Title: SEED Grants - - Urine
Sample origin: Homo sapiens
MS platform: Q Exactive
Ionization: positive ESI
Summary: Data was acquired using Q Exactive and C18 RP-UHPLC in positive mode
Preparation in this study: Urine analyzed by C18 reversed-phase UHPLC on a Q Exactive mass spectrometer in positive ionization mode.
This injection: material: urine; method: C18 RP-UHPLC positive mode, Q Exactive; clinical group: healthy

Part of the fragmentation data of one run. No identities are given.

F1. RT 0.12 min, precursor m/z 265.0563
210.0043 (47) / 205.0242 (129) / 195.9778 (30) / 181.0133 (125) / 177.9673 (91) / 163.0027 (1000) / 144.9921 (330) / 135.0075 (58) / 130.0500 (34) / 116.9969 (75) / 102.9705 (35) / 101.9862 (40) / 98.9865 (52) / 84.9597 (138)

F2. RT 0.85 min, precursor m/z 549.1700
248.0946 (23) / 231.0689 (26) / 205.0971 (255) / 189.0741 (63) / 188.0705 (1000) / 159.0920 (27) / 146.0599 (208) / 144.0807 (27)

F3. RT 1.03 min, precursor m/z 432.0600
348.0188 (144) / 330.0064 (1000) / 311.9950 (219) / 287.9846 (132) / 266.0447 (469) / 248.0339 (423) / 242.0338 (159) / 230.0234 (193) / 224.0230 (913) / 206.0128 (177) / 189.0739 (185) / 188.0705 (310) / 129.0541 (109) / 127.0392 (160)

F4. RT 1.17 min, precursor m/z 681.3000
353.1510 (36) / 352.1481 (1000) / 334.1365 (31) / 247.1049 (105) / 219.1106 (60) / 128.0316 (187) / 120.0808 (20) / 106.0493 (20)

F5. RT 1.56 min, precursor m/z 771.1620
361.0854 (140) / 360.1001 (115) / 319.0372 (286) / 307.0368 (634) / 294.0605 (73) / 293.0579 (768) / 275.0470 (593) / 274.0395 (433) / 273.0320 (115) / 234.0211 (1000) / 232.0421 (157) / 208.0065 (115) / 175.0165 (79) / 157.9896 (97)

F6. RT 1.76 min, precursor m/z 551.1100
491.0789 (82) / 339.0864 (75) / 323.0220 (111) / 321.0763 (206) / 305.0107 (270) / 288.1028 (30) / 287.0997 (1000) / 277.0856 (382) / 270.0730 (82) / 262.9901 (94) / 260.0598 (54) / 259.0753 (417) / 206.0484 (91) / 123.0529 (48)

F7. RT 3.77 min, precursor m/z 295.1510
295.1513 (1000) / 277.1430 (147) / 259.1324 (120) / 181.0859 (113) / 134.0962 (216) / 131.0855 (114) / 121.1014 (119) / 119.0853 (145) / 109.1011 (138) / 107.0855 (161) / 105.0696 (132) / 95.0854 (192) / 93.0699 (187) / 81.0701 (193)

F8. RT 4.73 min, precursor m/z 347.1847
347.1826 (1000) / 301.1805 (425) / 283.1689 (984) / 223.1488 (507) / 171.1168 (644) / 165.0906 (393) / 135.0802 (440) / 133.1014 (378) / 123.0805 (625) / 119.0854 (558) / 107.0856 (464) / 95.0856 (772) / 93.0700 (444) / 81.0700 (466)

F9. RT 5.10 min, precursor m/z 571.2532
511.2211 (126) / 391.1772 (67) / 377.2005 (121) / 353.2000 (108) / 336.1933 (44) / 335.1888 (1000) / 318.1808 (51) / 317.1783 (837) / 295.6867 (32) / 190.9860 (103) / 116.9858 (107) / 98.9753 (112) / 84.9887 (26) / 56.0709 (22)

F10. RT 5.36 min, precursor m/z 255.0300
213.0059 (215) / 195.0406 (99) / 194.9956 (436) / 177.0294 (1000) / 170.9841 (459) / 159.0188 (500) / 152.9737 (541) / 135.0073 (201) / 134.9634 (101) / 116.9970 (259) / 98.9864 (224) / 83.0216 (112) / 74.9312 (46) / 56.9652 (32)

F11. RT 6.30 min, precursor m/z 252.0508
252.0508 (488) / 211.1077 (119) / 209.0829 (43) / 208.0790 (1000) / 168.9459 (38)

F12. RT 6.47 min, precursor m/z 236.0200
195.0398 (98) / 194.9957 (218) / 177.0295 (1000) / 172.9426 (146) / 170.9842 (515) / 170.9444 (396) / 159.0189 (369) / 152.9737 (812) / 152.9343 (93) / 135.0076 (445) / 134.9628 (116) / 116.9971 (424) / 98.9865 (343) / 83.0217 (156)

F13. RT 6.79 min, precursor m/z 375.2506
375.2499 (1000) / 278.9245 (71) / 149.0601 (114) / 80.9480 (52)

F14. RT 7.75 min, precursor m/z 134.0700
134.0712 (166) / 121.9568 (87) / 120.9652 (59) / 119.9572 (272) / 117.9594 (74) / 108.0113 (56) / 101.0111 (127) / 100.0058 (244) / 99.0060 (808) / 98.0072 (163) / 91.0005 (293) / 90.0007 (1000) / 89.0020 (214) / 79.0093 (69)

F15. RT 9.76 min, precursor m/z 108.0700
108.0683 (1000) / 81.0450 (322) / 68.0497 (207)

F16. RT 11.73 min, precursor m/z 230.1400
230.1416 (1000) / 213.1145 (35) / 203.1648 (22) / 190.1212 (30) / 190.0968 (28) / 189.1136 (260) / 188.1189 (45) / 184.8880 (21) / 149.0821 (25) / 149.0710 (108) / 148.0866 (227) / 147.0911 (25) / 121.9730 (31) / 70.0654 (179)

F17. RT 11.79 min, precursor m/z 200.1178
200.1185 (175) / 158.9644 (28) / 90.9766 (1000) / 74.0967 (26) / 64.9777 (43) / 59.0608 (25)

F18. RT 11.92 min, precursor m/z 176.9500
176.9529 (47) / 171.9476 (166) / 153.9581 (36) / 153.9368 (1000) / 152.9390 (27) / 146.9611 (30) / 135.9263 (251) / 131.9738 (29) / 130.0651 (94) / 128.9506 (35) / 118.9673 (73) / 116.9718 (86) / 94.8998 (137) / 84.9598 (56)

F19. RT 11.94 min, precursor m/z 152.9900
133.9745 (152) / 117.9593 (156) / 115.9639 (232) / 112.0178 (162) / 111.9682 (256) / 111.0201 (182) / 101.0110 (163) / 100.0285 (153) / 100.0141 (241) / 98.0072 (379) / 97.0095 (495) / 89.0019 (706) / 88.0042 (1000) / 77.0129 (304)

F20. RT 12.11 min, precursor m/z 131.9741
131.9741 (120) / 115.9639 (242) / 113.9635 (265) / 98.0071 (199) / 97.0094 (435) / 89.0018 (459) / 88.0042 (1000) / 87.0040 (211) / 86.0181 (148) / 77.0129 (735) / 72.9373 (266) / 68.0077 (239) / 61.0400 (130) / 56.9652 (164)

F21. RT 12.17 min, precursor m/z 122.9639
97.0284 (25) / 88.0231 (615) / 79.0180 (1000) / 70.0128 (132) / 62.9294 (22) / 62.0434 (28) / 61.0400 (81) / 56.9652 (354)

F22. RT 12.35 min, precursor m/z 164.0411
164.0412 (358) / 141.0249 (1000) / 140.9719 (92) / 139.9821 (113) / 139.0294 (100) / 135.0076 (270) / 119.9750 (83) / 118.9675 (85) / 116.9970 (148) / 116.9660 (74) / 102.9702 (147) / 98.9865 (85) / 84.9597 (595) / 61.0401 (107)
